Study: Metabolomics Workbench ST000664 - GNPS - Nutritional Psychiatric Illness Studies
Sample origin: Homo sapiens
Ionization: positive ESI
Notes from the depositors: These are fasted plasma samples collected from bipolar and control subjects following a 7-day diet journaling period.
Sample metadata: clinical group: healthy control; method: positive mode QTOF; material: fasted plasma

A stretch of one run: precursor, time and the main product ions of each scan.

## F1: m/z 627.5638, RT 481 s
59.0637  43; 257.2531  4; 265.2471  2; 313.2754  13; 327.2559  2;
339.2903  16; 522.4542  5; 577.5187  17; 609.6053  4; 625.6262  2;
627.5645  100

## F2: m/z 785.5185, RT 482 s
184.0733  59; 217.0180  26; 236.2388  4; 264.2688  8; 265.2684  5;
587.5953  10; 591.4967  39; 604.6008  4; 605.6066  28; 644.6144  5;
750.6351  6; 767.6495  100

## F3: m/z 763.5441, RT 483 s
116.9690  8; 184.0730  28; 185.0741  5; 195.0363  100

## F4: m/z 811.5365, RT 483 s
184.0728  14; 217.0180  41; 262.2540  5; 613.6063  4; 617.5112  100;
631.6212  15; 649.6334  3; 752.5942  7; 793.6711  39

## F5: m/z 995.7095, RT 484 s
184.0733  15; 801.6821  100; 995.7063  22

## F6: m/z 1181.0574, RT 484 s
313.2727  22; 339.2888  23; 551.5007  69; 569.5095  4; 577.5171  64;
586.5394  22; 595.5267  13; 612.5539  100; 1181.0571  23

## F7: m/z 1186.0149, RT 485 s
591.4930  42; 617.5093  100; 1186.0164  40

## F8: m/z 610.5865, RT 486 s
59.0632  33; 147.1204  4; 236.2411  10; 283.2697  23; 311.2508  20;
313.2735  24; 313.2968  4; 337.2775  13; 337.2899  5; 339.2808  9;
355.0653  15; 355.0913  8; 369.3530  5; 416.2198  7; 575.4687  33;
575.4976  100; 575.5305  10; 577.5087  8; 592.5316  4; 592.5865  18;
593.4492  27; 593.5953  6

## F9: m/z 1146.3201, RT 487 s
221.0860  1; 266.9997  1; 281.0545  3; 297.0791  1; 341.0151  2;
355.0713  13; 359.0323  1; 371.1012  11; 415.0383  1; 429.0885  9;
445.1245  6; 503.1051  4; 519.1392  2; 550.6299  2; 551.6308  3;
593.1606  1; 823.6561  1; 835.1687  1; 835.6644  1; 1095.2346  1;
1111.2828  11; 1146.3226  100

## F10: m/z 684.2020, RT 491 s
147.0655  1; 207.0295  2; 221.0846  5; 266.9969  3; 281.0495  3;
295.1061  2; 341.0171  20; 355.0710  14; 400.9807  3; 429.0863  33;
445.1163  1; 489.0575  1; 684.2007  100

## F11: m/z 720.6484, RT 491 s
83.0859  2; 100.1126  26; 184.0736  4; 262.2523  4; 263.2515  2;
321.2072  2; 321.2225  2; 322.2100  3; 369.3522  2; 399.3216  1;
419.3104  1; 577.6871  1; 579.5302  47; 602.5926  4; 603.5878  16;
621.6095  3; 660.4927  8; 660.5246  3; 718.3026  2; 720.6414  100

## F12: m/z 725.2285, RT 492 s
59.0626  19; 232.9883  3; 324.9134  8; 427.0075  52; 445.0228  4;
448.9959  7; 472.9486  3; 531.2307  5; 603.0230  23; 603.0496  8;
621.0409  85; 637.0563  4; 643.4783  3; 643.5294  46; 664.9754  9;
665.0090  5; 665.3989  3; 666.4728  7; 725.2277  100

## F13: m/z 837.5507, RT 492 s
217.0183  6; 643.5208  28; 654.6140  49; 778.6050  100; 837.5598  11

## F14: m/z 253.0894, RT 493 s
59.0638  46; 88.9379  3; 116.9687  78; 134.9785  7; 195.0369  100;
253.0918  11

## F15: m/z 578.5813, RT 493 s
195.0510  1; 240.2322  2; 266.2826  27; 284.2856  4; 284.3059  1;
312.3297  11; 560.5764  30; 561.4843  2; 561.5235  2; 578.5867  100

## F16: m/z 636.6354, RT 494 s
59.0626  16; 121.1032  2; 195.0283  2; 250.2511  8; 264.2721  22;
265.2624  2; 282.2897  3; 337.2722  21; 339.2871  26; 384.3214  3;
554.4542  3; 560.5808  2; 600.6021  9; 601.5172  59; 618.6009  19;
618.6268  17; 618.9926  3; 619.5106  2; 619.5370  3; 636.6335  100

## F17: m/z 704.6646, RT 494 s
59.0631  10; 184.0746  15; 185.0789  3; 369.3510  1; 370.3591  1;
448.9839  1; 563.5369  1; 628.5837  1; 628.6005  2; 646.6115  1;
669.6080  3; 702.3344  1; 702.3849  2; 704.6673  100

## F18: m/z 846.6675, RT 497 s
184.0736  20; 661.6052  4; 787.5549  5; 788.6109  100; 811.6888  8;
829.6939  7; 838.6756  5; 838.7067  4; 839.6879  3; 846.6729  95

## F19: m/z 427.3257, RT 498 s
82.0668  1; 104.1102  1; 118.9215  2; 136.9322  1; 162.9471  13;
180.9554  1; 184.0677  1; 222.0204  4; 232.9891  2; 240.0323  2;
264.2691  10; 308.2073  1; 341.0367  1; 344.9884  1; 376.3934  1;
397.7940  1; 412.3096  1; 418.3220  23; 418.8316  1; 427.3265  100

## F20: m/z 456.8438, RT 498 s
162.9452  13; 222.0150  5; 232.9799  5; 240.0273  3; 264.2693  12;
293.0012  7; 314.9714  6; 314.9848  10; 315.0110  3; 396.9902  38;
418.3055  7; 418.3293  16; 426.3242  6; 426.8207  10; 427.3266  100;
427.3573  3; 427.8214  8; 427.8391  9; 436.3266  5; 456.8455  15

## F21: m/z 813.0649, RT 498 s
125.0011  4; 184.0748  100; 185.0757  6; 252.2600  4; 264.2650  12;
278.2905  16; 614.6113  10; 632.6393  31; 654.6505  6; 762.6396  4;
778.5770  6; 787.5769  12; 787.6707  12; 788.6163  6; 788.6474  5;
794.6613  20; 794.6945  26; 809.6053  13; 809.6461  10; 809.6639  3;
810.5900  7; 810.6750  3

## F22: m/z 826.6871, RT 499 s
184.0739  29; 654.6108  18; 778.6062  37; 779.6046  3; 815.6973  100;
816.6983  13

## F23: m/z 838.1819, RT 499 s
654.6122  68; 655.6133  41; 778.6053  100; 779.6091  93; 835.9916  3;
838.1818  18

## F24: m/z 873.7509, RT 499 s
184.0740  18; 815.6957  100; 873.7495  13

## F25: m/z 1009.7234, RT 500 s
184.0734  13; 815.6956  100; 1009.7195  21

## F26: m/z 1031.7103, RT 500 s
654.6171  4; 778.6000  12; 837.6779  100; 1031.7122  20

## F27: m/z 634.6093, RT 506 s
250.2532  5; 262.2526  43; 280.2636  7; 598.5871  12; 616.5994  100;
634.6091  26

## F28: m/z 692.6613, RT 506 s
59.0633  12; 262.2567  3; 280.2551  3; 339.2883  1; 369.3555  5;
577.5142  1; 593.6204  3; 616.5976  2; 619.5085  2; 657.5546  4;
674.6339  6; 674.6587  3; 675.5877  3; 690.3110  2; 692.6608  100

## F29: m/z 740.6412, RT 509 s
144.1019  3; 155.1073  2; 282.2851  3; 439.3419  12; 441.3154  2;
453.3492  3; 467.3697  62; 481.3833  4; 495.4047  11; 523.4626  2;
551.4979  33; 565.5009  2; 580.5449  2; 619.5122  3; 680.5031  4;
680.5396  24; 681.5106  2; 681.5429  5; 705.5897  4; 705.6368  2;
705.6701  3; 740.6332  100

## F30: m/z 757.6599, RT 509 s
59.0626  4; 184.0732  6; 295.1956  4; 296.2015  5; 323.2231  3;
324.2241  4; 324.2378  3; 325.2314  6; 337.2810  4; 552.4892  4;
635.4956  8; 636.4806  4; 636.5112  4; 637.4932  22; 696.5172  10;
697.5192  100; 698.4980  7; 757.6622  71

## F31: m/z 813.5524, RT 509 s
184.0737  62; 217.0181  72; 264.2684  9; 265.2723  5; 615.6259  6;
619.5260  100; 633.6362  20; 795.6885  46

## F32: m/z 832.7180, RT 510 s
184.0736  14; 185.0768  5; 186.0771  4; 649.4987  1; 649.5242  1;
772.5955  2; 814.6948  1; 830.0773  1; 832.7139  100

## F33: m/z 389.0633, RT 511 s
116.9690  28; 134.9791  5; 195.0367  100; 371.0549  19; 389.0648  7

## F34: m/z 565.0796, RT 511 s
116.9689  4; 195.0364  30; 268.9496  4; 310.9946  5; 329.0070  15;
353.0436  3; 371.0541  100; 565.0809  8

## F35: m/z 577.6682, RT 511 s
89.0633  7; 109.1058  7; 137.1443  17; 195.0313  100; 195.0467  20;
237.0790  22; 371.0526  14; 525.8809  74; 542.5191  50

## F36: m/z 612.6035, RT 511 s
264.2684  23; 313.2729  48; 339.2890  40; 339.3165  3; 577.5159  100;
579.5262  3; 594.6110  6; 595.5141  5; 595.5339  4; 595.5843  4;
612.6076  33

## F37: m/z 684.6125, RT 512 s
70.0682  1; 88.0772  26; 252.2586  1; 264.2690  6; 282.2821  2;
384.3847  2; 429.0915  1; 467.4098  1; 509.4720  1; 648.6262  7;
666.6075  3; 666.6381  10; 666.6800  1; 684.6113  100

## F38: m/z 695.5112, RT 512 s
295.1946  11; 323.2243  18; 341.2314  3; 379.2502  2; 579.4683  2;
580.5345  54; 635.4860  44; 695.5126  100

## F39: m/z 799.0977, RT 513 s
217.0182  61; 393.0349  4; 411.0462  100; 587.0579  4; 605.0702  33;
799.1043  16

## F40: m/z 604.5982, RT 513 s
217.0181  6; 224.2388  1; 236.2370  11; 250.2516  2; 252.2694  3;
254.2466  1; 264.2677  27; 282.2786  4; 340.3583  1; 411.0436  4;
574.5948  2; 586.5894  10; 604.5992  100

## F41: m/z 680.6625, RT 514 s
59.0632  17; 381.2991  3; 383.3143  2; 407.3165  1; 439.2058  2;
495.2656  6; 551.3262  7; 575.4989  2; 603.5415  1; 604.5972  5;
607.3901  9; 621.0364  2; 663.4499  32; 680.6640  100

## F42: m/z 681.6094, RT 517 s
59.0633  31; 496.2650  3; 552.3294  3; 608.3911  5; 664.4535  16;
681.6111  100

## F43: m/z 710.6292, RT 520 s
59.0637  32; 83.0875  7; 88.0774  47; 100.1140  100; 262.2555  5;
309.2112  9; 323.2306  12; 324.2347  16; 412.0446  5; 606.9883  6;
628.6003  65; 631.6288  12; 634.6418  5; 650.5112  38; 651.0282  6;
651.6513  15; 669.2592  11; 675.5454  5; 692.6711  8; 693.4332  11;
693.4943  5; 693.5276  9

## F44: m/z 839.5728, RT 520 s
217.0176  37; 645.5403  100; 656.6293  4; 762.4924  4; 774.5596  4;
780.6160  13; 839.5748  62

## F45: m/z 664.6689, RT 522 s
59.0626  14; 278.2846  5; 279.2883  8; 280.2922  3; 365.3155  1;
411.0433  2; 496.2695  2; 605.0665  1; 606.6300  2; 608.3890  2;
628.6335  2; 629.5455  3; 646.6375  39; 647.5347  4; 658.6128  1;
664.6651  100

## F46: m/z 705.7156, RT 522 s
100.1125  5; 184.0806  5; 266.2837  13; 284.2912  5; 336.2169  6;
340.3692  12; 588.5717  3; 588.5941  3; 588.6097  13; 588.6504  3;
606.6143  100; 620.4968  3; 620.5308  8; 620.5529  3; 645.5461  10;
647.6155  8; 670.5901  5; 705.7088  6

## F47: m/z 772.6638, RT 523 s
184.0728  37; 323.2303  11; 341.3093  62; 397.3298  95; 471.3725  13;
607.5831  22; 634.5445  8; 635.5546  17; 649.4916  25; 649.5164  20;
650.4912  8; 663.5951  8; 690.6246  22; 690.6556  15; 709.4536  8;
710.4877  10; 710.5979  8; 712.4979  100; 712.5374  40; 737.6302  57;
755.5245  11; 755.6370  15

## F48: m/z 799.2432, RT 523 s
217.0182  60; 411.0468  100; 587.0612  5; 605.0734  31

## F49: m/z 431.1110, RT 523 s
116.9689  20; 134.9767  3; 195.0363  76; 237.0829  100; 431.1088  9

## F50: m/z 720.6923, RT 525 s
59.0641  10; 184.0702  2; 335.2266  1; 369.3458  8; 579.5295  27;
605.5354  2; 635.5287  2; 635.5522  2; 635.5731  1; 644.6347  3;
661.5254  1; 685.6075  1; 702.6837  2; 720.6941  100

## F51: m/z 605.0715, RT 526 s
217.0173  100; 411.0452  98; 605.0798  13

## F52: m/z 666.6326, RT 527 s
252.2708  4; 264.2682  38; 282.2953  4; 339.2870  11; 367.3237  13;
369.3516  42; 384.3902  3; 393.3366  6; 618.6029  6; 618.6342  8;
630.6248  34; 631.5629  46; 648.6276  100; 649.5561  6; 649.5709  3;
666.6292  69

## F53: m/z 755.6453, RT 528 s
59.0631  9; 184.0718  3; 270.2286  2; 295.1990  11; 297.2850  4;
323.2198  6; 362.2721  4; 449.9696  3; 551.5216  6; 635.4846  36;
640.5016  3; 668.6644  11; 670.6147  3; 673.6113  6; 673.6369  3;
693.4397  6; 695.5042  51; 695.5343  16; 697.4798  2; 720.6837  7;
738.6302  9; 755.6429  100

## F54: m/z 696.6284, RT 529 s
293.2129  12; 311.2198  8; 369.3510  100; 581.5392  19; 679.5634  9;
696.6293  4

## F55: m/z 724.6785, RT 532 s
83.0869  3; 100.1132  54; 323.2261  10; 324.2286  7; 342.2391  2;
664.5241  21; 707.5018  2; 724.6796  100

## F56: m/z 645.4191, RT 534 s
341.3046  4; 342.3086  11; 343.3112  13; 344.3146  6; 608.5675  8;
609.5710  15; 610.5727  100; 628.5818  3

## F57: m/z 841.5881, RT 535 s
217.0179  56; 647.5553  100; 841.5801  85

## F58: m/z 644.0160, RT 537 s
341.3051  38; 342.3086  42; 606.6213  4; 607.5650  6; 608.5651  100;
609.5793  23; 610.1849  7; 610.5609  3; 626.5779  5

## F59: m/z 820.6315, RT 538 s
116.9682  6; 195.0366  100; 196.0398  16

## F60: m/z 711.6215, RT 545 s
59.0633  23; 60.0652  1; 323.2190  1; 342.2129  1; 370.3425  1;
383.3170  1; 634.6479  1; 635.6414  2; 652.6525  1; 653.6582  2;
693.6508  1; 709.4501  1; 711.6121  100
